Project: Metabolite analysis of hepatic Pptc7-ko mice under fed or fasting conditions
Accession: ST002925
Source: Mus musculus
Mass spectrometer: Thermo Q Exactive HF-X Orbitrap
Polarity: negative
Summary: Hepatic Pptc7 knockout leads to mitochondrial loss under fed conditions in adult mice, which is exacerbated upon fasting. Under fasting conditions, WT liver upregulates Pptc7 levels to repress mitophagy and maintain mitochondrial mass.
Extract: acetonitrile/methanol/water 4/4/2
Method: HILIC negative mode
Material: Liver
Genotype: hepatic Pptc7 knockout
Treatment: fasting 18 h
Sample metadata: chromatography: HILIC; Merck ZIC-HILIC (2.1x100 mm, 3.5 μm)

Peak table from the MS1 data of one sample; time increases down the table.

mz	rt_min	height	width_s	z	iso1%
132.914	10.91	3.9e6	3	-	-
355.088	10.91	3.7e6	3	1	18
662.603	10.91	3.0e6	3	-	-
133.111	10.91	2.5e6	2	-	-
133.114	10.91	1.2e6	4	-	-
154.876	10.91	7.9e5	3	-	-
195.050	10.92	5.5e6	15	1	7
267.065	10.92	2.8e6	5	-	-
165.040	10.92	1.5e6	12	-	-
562.036	10.92	1.1e6	3	-	-
91.029	10.92	9.6e5	6	-	-
85.028	10.92	9.5e5	6	-	-
408.011	10.92	8.8e5	4	-	-
601.077	10.92	8.3e5	3	-	-
744.104	10.92	6.3e5	3	-	-
222.044	10.93	4.1e6	4	-	-
249.055	10.93	3.3e6	4	1	9
254.981	10.93	1.8e6	4	-	-
231.087	10.93	1.4e6	3	-	-
209.030	10.93	1.4e6	11	-	-
346.481	10.93	1.1e6	6	-	-
380.102	10.93	9.5e5	4	-	-
96.968	10.93	9.3e5	3	-	-
661.073	10.93	7.9e5	5	-	-
95.979	10.93	6.0e5	13	-	-
350.091	10.94	2.7e6	4	-	-
653.139	10.94	6.3e5	5	-	-
349.043	10.95	1.3e6	3	-	-
480.077	10.95	1.1e6	5	-	-
346.400	10.95	8.6e5	3	-	-
258.038	10.96	2.3e6	5	-	-
715.100	10.96	2.2e6	4	1	22
345.718	10.96	1.9e6	4	-	-
753.086	10.96	1.8e6	4	1	38
450.028	10.96	1.4e6	4	-	-
352.070	10.96	1.3e6	4	-	-
96.968	10.96	1.1e6	3	-	-
346.387	10.96	1.0e6	2	-	-
344.478	10.96	9.7e5	4	-	-
409.050	10.96	7.4e5	4	-	-
